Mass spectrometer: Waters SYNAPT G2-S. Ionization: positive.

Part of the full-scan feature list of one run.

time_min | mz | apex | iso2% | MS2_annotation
6.85 | 191.0850 | 1.1e4 | - |
6.85 | 210.1236 | 9.3e3 | - |
6.93 | 188.0708 | 3.5e5 | - |
6.93 | 146.0604 | 2.0e5 | - |
6.93 | 118.0655 | 6.6e4 | - |
6.93 | 144.0810 | 6.3e4 | - |
6.93 | 104.1074 | 3.5e4 | - |
6.93 | 170.0601 | 2.8e4 | - |
6.93 | 159.0921 | 1.8e4 | - |
6.93 | 143.0732 | 1.2e4 | - |
6.93 | 281.0086 | 1.1e4 | - |
6.93 | 142.0655 | 1.0e4 | - |
6.93 | 132.0813 | 9.9e3 | - |
6.99 | 158.1179 | 1.7e6 | 1 |
7.05 | 337.2093 | 4.6e4 | - |
7.13 | 307.0436 | 1.2e6 | 7 |
7.13 | 420.1341 | 3.3e5 | 12 |
7.13 | 246.1810 | 2.5e5 | - |
7.13 | 196.0735 | 1.3e5 | 7 |
7.13 | 153.0410 | 1.0e5 | - |
7.13 | 291.0698 | 9.6e4 | - |
7.13 | 404.1601 | 7.5e4 | 5 |
7.13 | 175.0017 | 6.2e4 | 6 |
7.13 | 228.9524 | 5.6e4 | - |
7.13 | 159.0279 | 4.6e4 | - |
7.13 | 266.1608 | 3.6e4 | 8 |
7.13 | 180.0997 | 3.5e4 | - |
7.13 | 136.0145 | 3.1e4 | - |
7.13 | 360.0768 | 3.0e4 | - |
7.13 | 278.1318 | 1.9e4 | - |
7.13 | 110.0354 | 1.9e4 | - |
7.13 | 333.0665 | 1.7e4 | - |
7.13 | 249.1343 | 1.4e4 | - |
7.13 | 332.2064 | 1.2e4 | - |
7.13 | 559.1478 | 1.1e4 | - |
7.13 | 534.2936 | 1.1e4 | - |
7.13 | 100.0761 | 1.0e4 | - |
7.13 | 823.3480 | 1.0e4 | - |
7.13 | 322.0814 | 9.7e3 | - |
7.13 | 282.0491 | 9.7e3 | - |
7.20 | 244.0791 | 1.3e5 | - |
7.20 | 276.1802 | 2.8e4 | - |
7.20 | 138.0549 | 2.6e4 | - |
7.20 | 159.1133 | 2.3e4 | - |
7.20 | 260.0526 | 2.0e4 | - |
7.20 | 430.3151 | 1.5e4 | - |
7.20 | 211.1073 | 1.2e4 | - |
7.28 | 153.0657 | 2.3e4 | - |
7.28 | 155.0817 | 1.7e4 | - |
7.28 | 125.0713 | 1.5e4 | - |
7.28 | 323.1938 | 1.3e4 | - |
7.34 | 144.1025 | 1.3e6 | - |
7.34 | 182.0580 | 3.2e5 | - |
7.34 | 166.0842 | 1.4e5 | - |
7.42 | 152.0570 | 3.0e5 | - | C5H6N5O+
7.42 | 322.0544 | 1.0e5 | - |
7.42 | 306.0804 | 3.7e4 | - |
7.48 | 118.0869 | 1.3e6 | - |
7.48 | 156.0425 | 2.9e5 | 7 |
7.48 | 140.0686 | 1.9e5 | - |
7.48 | 257.1470 | 1.7e5 | - |
7.48 | 112.0527 | 2.3e4 | - |
7.48 | 218.1386 | 2.2e4 | - |
7.48 | 216.0543 | 1.9e4 | - |
7.48 | 273.1209 | 1.4e4 | - |
7.48 | 132.1021 | 1.3e4 | - |
7.48 | 235.1652 | 1.0e4 | - |
7.62 | 204.0439 | 9.5e4 | 4 |
7.62 | 101.0172 | 2.6e4 | - |
7.68 | 167.0488 | 9.2e4 | 5 |
7.76 | 104.1075 | 2.7e5 | - |
7.90 | 141.0484 | 2.1e4 | - |
7.96 | 200.1216 | 2.6e4 | - |
7.96 | 229.1544 | 2.1e4 | - |
7.96 | 282.0665 | 1.0e4 | - |
8.01 | 634.3126 | 9.7e3 | - |
8.10 | 379.1422 | 5.6e4 | - |
8.10 | 137.0712 | 5.3e4 | - |
8.10 | 335.1528 | 4.0e4 | - |
8.10 | 439.0999 | 1.1e4 | - |
8.16 | 157.0973 | 1.4e4 | - |
8.24 | 262.1647 | 2.3e5 | - |
8.24 | 138.0553 | 1.5e5 | - |
8.24 | 120.1023 | 7.3e4 | - |
8.24 | 102.0918 | 3.3e4 | - |
8.30 | 201.9334 | 1.1e4 | - |
8.30 | 795.0553 | 1.0e4 | - |
8.38 | 204.1230 | 2.1e5 | - |
8.38 | 136.0760 | 8.5e4 | - |
8.38 | 119.0495 | 6.5e4 | - |
8.38 | 123.0444 | 4.9e4 | - |
8.38 | 147.0442 | 4.1e4 | - |
8.38 | 165.0550 | 3.8e4 | - |
8.38 | 811.0278 | 2.4e4 | 37 |
8.38 | 145.0497 | 2.1e4 | - |
8.38 | 430.1553 | 1.9e4 | - |
8.38 | 401.2497 | 1.6e4 | - |
8.38 | 182.0812 | 1.4e4 | - |
8.44 | 288.9845 | 4.7e4 | - |
8.44 | 163.9694 | 2.0e4 | - |
8.50 | 126.0224 | 1.2e5 | 5 |
8.50 | 413.9995 | 8.2e4 | 19 |
8.50 | 789.0437 | 3.6e4 | 33 |
8.50 | 539.0187 | 2.2e4 | 27 |
8.50 | 108.0118 | 2.2e4 | - |
8.50 | 398.0299 | 1.9e4 | - |
8.50 | 664.0282 | 1.2e4 | 28 |
8.58 | 773.0741 | 2.2e5 | 28 |
8.58 | 366.0575 | 1.4e5 | - |
8.58 | 186.0875 | 8.8e4 | - |
8.58 | 276.1437 | 8.3e4 | 7 |
8.58 | 357.2486 | 4.3e4 | - |
8.58 | 152.0709 | 3.4e4 | - |
8.58 | 251.0361 | 1.8e4 | - |
8.58 | 163.9778 | 1.8e4 | - |
8.58 | 350.0837 | 1.4e4 | - |
8.58 | 751.0911 | 1.2e4 | - |
8.58 | 376.0502 | 1.2e4 | - |
8.58 | 501.0636 | 1.1e4 | - |
8.58 | 626.0778 | 1.1e4 | - |
8.58 | 523.0450 | 1.0e4 | - |
8.58 | 273.0175 | 9.6e3 | - |
8.64 | 136.0621 | 1.5e5 | - |
8.64 | 402.1253 | 1.1e5 | 10 |
8.64 | 258.1331 | 3.4e4 | - |
8.64 | 148.0971 | 2.4e4 | - |
8.64 | 230.1385 | 2.3e4 | - |
8.64 | 144.0658 | 2.2e4 | - |
8.64 | 157.0609 | 1.9e4 | - |
8.64 | 246.1808 | 1.8e4 | - |
8.64 | 111.0555 | 1.6e4 | - |
8.64 | 496.3379 | 1.3e4 | - |
8.64 | 213.0869 | 1.2e4 | - |
8.64 | 310.1280 | 9.3e3 | - |
8.73 | 189.0757 | 9.7e4 | - |
8.73 | 110.0716 | 8.1e4 | - |
8.73 | 617.3590 | 4.4e4 | - |
8.73 | 156.0770 | 4.1e4 | - |
8.73 | 407.2279 | 1.9e4 | - |
8.73 | 227.1024 | 1.9e4 | - |
8.73 | 145.0497 | 1.4e4 | - |
8.73 | 206.1023 | 1.1e4 | - |
8.73 | 797.4157 | 9.9e3 | - |
8.79 | 248.1492 | 2.2e6 | - |
8.79 | 379.1200 | 5.5e4 | - |
8.79 | 203.0525 | 4.1e4 | - |
8.79 | 192.1229 | 3.8e4 | 6 |
8.79 | 348.1690 | 3.7e4 | - |
8.79 | 395.0937 | 3.6e4 | - |
8.79 | 183.0766 | 3.1e4 | - |
8.79 | 624.2922 | 2.5e4 | - |
8.79 | 212.1043 | 2.0e4 | - |
8.79 | 389.1306 | 1.3e4 | - |
8.79 | 158.0930 | 1.1e4 | - |
8.79 | 249.1332 | 1.0e4 | - |
8.87 | 380.0943 | 3.4e5 | 8 |
8.87 | 364.1204 | 2.2e5 | 3 |
8.87 | 202.0685 | 5.9e4 | - |
8.87 | 277.0894 | 4.0e4 | - |
8.87 | 162.1125 | 3.2e4 | - |
8.87 | 307.0428 | 3.2e4 | - |
8.87 | 201.0869 | 2.9e4 | - |
8.87 | 143.0317 | 2.7e4 | - |
8.87 | 218.1383 | 1.5e4 | - |
8.87 | 134.0814 | 9.4e3 | - |
8.93 | 204.1342 | 3.8e5 | 1 |
8.93 | 157.0973 | 7.4e4 | - |
8.93 | 262.1279 | 6.6e4 | - |
8.93 | 216.0977 | 3.1e4 | - |
8.93 | 244.1174 | 3.1e4 | - |
8.93 | 758.4085 | 2.7e4 | - |
8.93 | 158.1289 | 2.6e4 | - |
8.93 | 241.1544 | 2.5e4 | - |
8.93 | 216.1229 | 2.2e4 | - |
8.93 | 342.1387 | 1.4e4 | - |
8.93 | 116.0710 | 1.2e4 | - |
8.93 | 162.0761 | 1.0e4 | - |
9.00 | 516.3120 | 9.5e4 | - |
9.00 | 280.1585 | 6.2e4 | - |
9.00 | 324.1480 | 2.7e4 | - |
9.00 | 246.1075 | 1.3e4 | - |
9.00 | 195.0761 | 1.3e4 | - |
9.08 | 186.1063 | 2.4e6 | 4 |
9.08 | 230.0959 | 1.2e6 | 4 | C9H16N3O2S+
9.08 | 497.1379 | 4.6e5 | 15 |
9.08 | 457.1673 | 4.1e5 | - |
9.08 | 127.0330 | 3.7e5 | 4 |
9.08 | 268.0512 | 3.6e5 | 10 |
9.08 | 459.1818 | 3.4e5 | - |
9.08 | 481.1644 | 2.2e5 | 10 |
9.08 | 495.1230 | 1.9e5 | - |
9.08 | 252.0774 | 8.8e4 | 5 |
9.08 | 479.1491 | 7.5e4 | - |
9.08 | 184.0903 | 7.2e4 | - |
9.08 | 310.1149 | 3.2e4 | 14 |
9.08 | 398.0938 | 2.8e4 | - |
9.08 | 326.1099 | 2.7e4 | - |
9.08 | 224.0615 | 1.7e4 | - |
9.08 | 436.0492 | 1.5e4 | - |
9.08 | 245.1075 | 1.3e4 | - |
